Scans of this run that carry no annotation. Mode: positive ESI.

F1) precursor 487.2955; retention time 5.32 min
strong (>30%): 215.1382 487.2899 188.1426 132.0819 229.1326
medium (5-30%): 273.1609 274.1630 257.1290 374.2059 105.0712 228.1355 230.1340 375.2100 245.1667

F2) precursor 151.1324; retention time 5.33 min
strong (>30%): 135.1038 134.0969 151.1310
medium (5-30%): 120.0825 136.1078 149.0276 117.0777 121.0888 118.9673 119.0151 132.0036 124.0146 124.0700
weak (<5%): 122.0829

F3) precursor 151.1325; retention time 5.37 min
strong (>30%): 135.1042 134.0960
medium (5-30%): 151.1313 136.1056 107.0715 106.0650 121.0834 120.0787 122.0972
weak (<5%): 115.0601 95.0728 132.0803 120.9618 128.0179

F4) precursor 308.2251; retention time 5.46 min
strong (>30%): 308.2206 290.2136
medium (5-30%): 262.2220 179.1284 122.0638 269.9446 263.2282 262.0961 193.1413 271.7263 139.0335 181.1553 185.0766 285.0877

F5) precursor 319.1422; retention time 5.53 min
strong (>30%): 277.1280 231.1230 146.0349 163.0597 108.0542 164.0441 118.0379 188.9409 147.0372 132.1032 135.0723 187.1165 145.0506 220.0709

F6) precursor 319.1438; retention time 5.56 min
strong (>30%): 319.1401 277.1293
medium (5-30%): 231.1233 146.0319 163.0599 176.0594 119.0845 164.0431 118.0422 108.0591 188.1484 199.0071 192.9808 218.1208

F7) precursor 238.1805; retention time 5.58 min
strong (>30%): 238.1780
medium (5-30%): 236.1554 179.9359 195.0821 120.0769 117.0755 178.9814 134.9433 194.9570 195.9281 207.1032 94.0644 100.9894 128.9880

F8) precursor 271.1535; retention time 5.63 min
strong (>30%): 271.1521
medium (5-30%): 249.0809 258.0778 249.1940 256.1949 234.1444 258.1513 154.1584 119.0844 143.0871 225.1842 226.0272 204.0587 174.9942

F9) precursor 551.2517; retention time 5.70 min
strong (>30%): 551.2462
medium (5-30%): 323.1006 420.1523 305.0849 438.1598 533.2324 439.1616 342.1137 424.1811 341.1089 380.1619 290.1231 421.1565 346.1873

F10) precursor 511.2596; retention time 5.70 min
strong (>30%): 255.1112 227.1184
medium (5-30%): 229.1547 283.1060 130.0628 380.1534 256.1163 228.1146 284.1028 385.9286 353.1613 215.9599 465.2533 226.7997

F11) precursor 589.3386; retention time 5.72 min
strong (>30%): 326.2045 327.2106 219.1132 264.1370 151.0490 176.1096
medium (5-30%): 229.1569 390.4655 395.1355 474.4505 472.8564 548.1176 558.0728 491.5823

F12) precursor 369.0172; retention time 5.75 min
strong (>30%): 176.1032 358.0176 328.9991 349.0243 339.0009 338.8868 266.1130 224.0747 327.0959 213.1004 245.9343 247.9347 288.9820 360.0028

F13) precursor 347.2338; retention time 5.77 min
strong (>30%): 347.2292
medium (5-30%): 211.1412 223.1431 283.9731 253.0921 142.0747 155.0146 237.1167 115.0409 153.9929 275.0557 305.2509 220.9457 303.8825

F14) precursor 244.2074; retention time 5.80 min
strong (>30%): 244.2056
medium (5-30%): 172.1112 173.1187 167.0489 162.1188 193.9663 221.0877 197.0049 223.9197 231.0121 171.1221 198.1434 128.9880 205.0748

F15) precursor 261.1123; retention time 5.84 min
strong (>30%): 261.1092
medium (5-30%): 151.0802 210.0868 162.9256 205.1631 109.0959 191.0314 228.9507 222.0148 183.0217 198.9566 229.1013 238.9467 222.9380

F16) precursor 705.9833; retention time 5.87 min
strong (>30%): 644.0082 705.9822
medium (5-30%): 602.0299 602.5252 648.0223 417.9616 601.9905 493.0349 616.3799 645.0128 622.0345 676.1495 481.0798 581.1890

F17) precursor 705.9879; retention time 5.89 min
strong (>30%): 644.0084 645.0136
medium (5-30%): 273.9551 580.0814 598.4727 705.9809 207.0976 443.1867 152.0358 540.4798 645.2239 685.9749 308.1787 138.0426

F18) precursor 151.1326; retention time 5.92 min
strong (>30%): 135.1045 134.0957
medium (5-30%): 151.1304 136.1058 148.1113 122.0939
weak (<5%): 132.0072 107.0831 125.0963 121.0853 120.0834

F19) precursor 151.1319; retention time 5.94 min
strong (>30%): 135.1044
medium (5-30%): 151.1306 134.0963 120.0806 136.1069 122.0932
weak (<5%): 116.9292 122.0191 132.0011 134.1215

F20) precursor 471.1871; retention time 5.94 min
strong (>30%): 471.1813
medium (5-30%): 195.0593 454.2401 386.4137 328.1549 297.1380 428.3188 263.0442 377.0894 405.0513 251.1614 361.9483 261.0082 304.1879

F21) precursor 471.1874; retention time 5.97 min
strong (>30%): 471.1847
medium (5-30%): 299.1098 281.1013 385.1371 399.6860 380.0865 287.9882 309.3817 213.0685 145.0842 189.9599 305.8598 329.7069 456.1167

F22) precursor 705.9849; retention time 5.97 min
strong (>30%): 644.0089
medium (5-30%): 645.0037 374.9784 427.9482 601.5194 383.6722 488.0850 183.1483 573.0328 514.1945 356.8813 524.1706 504.0148 522.1359

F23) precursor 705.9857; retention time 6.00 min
strong (>30%): 644.0101
medium (5-30%): 645.0082 484.0178 329.1652 609.9393 582.0185 538.6954 136.0831 332.9891 676.4810 527.4016 622.0435 683.1852 343.0141

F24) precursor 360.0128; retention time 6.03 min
strong (>30%): 253.0974 358.1385 340.1279 254.1020 295.1063 298.1175
medium (5-30%): 313.1164 294.0756 314.1149 296.1119 242.1198 210.0825 261.0629 314.9938

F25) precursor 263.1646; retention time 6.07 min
strong (>30%): 261.1786 235.1077 250.9375 171.0440 199.9769 261.1171 205.0748 218.1179 131.0782 214.1418 221.0691 133.1001 254.9414 256.9695

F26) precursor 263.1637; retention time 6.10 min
strong (>30%): 263.1632
medium (5-30%): 174.9889 261.1035 193.0693 261.1256 120.0807 252.0231 135.0728 211.1612 134.0570 242.0670 237.9449 253.1048 128.9880

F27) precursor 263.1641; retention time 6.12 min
strong (>30%): 263.1613
medium (5-30%): 178.0534 120.0791 149.9376 166.0087 223.9525 243.9996 197.0523 231.0514 234.0651 211.0658 216.0155 141.8945 243.0741

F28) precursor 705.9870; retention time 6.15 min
strong (>30%): 644.0128
medium (5-30%): 664.9526 645.0163 339.9651 237.9786 622.0482 592.6346 661.4454 418.4906 432.9482 560.0017 569.4272 679.0193 682.2384

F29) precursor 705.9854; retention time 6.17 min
strong (>30%): 644.0048
medium (5-30%): 645.0267 600.4750 181.0963 646.0009 643.1677 251.0729 513.1342 655.0526 481.1970 361.0362 649.1747 664.1351 581.9998

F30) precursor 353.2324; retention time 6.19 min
strong (>30%): 353.2284
medium (5-30%): 174.0529 329.0458 308.9687 194.0938 269.0036 188.1183 287.9644 154.0521 242.9223 287.1140 310.9026 313.0152 322.0332

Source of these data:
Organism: Actinomyces naeslundii
Mass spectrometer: maXis
Preparation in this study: Biofilm cultures extracted with ethyl acetate, then acetonitrile/methanol; UHPLC Kinetex C18 column, Bruker maXis qTOF, ESI positive mode, m/z 100-2000, data-dependent MS/MS.
Medium: SHI medium
Material: bacterial culture extract
Project: Actinomyces naeslundi oral isolate
MassIVE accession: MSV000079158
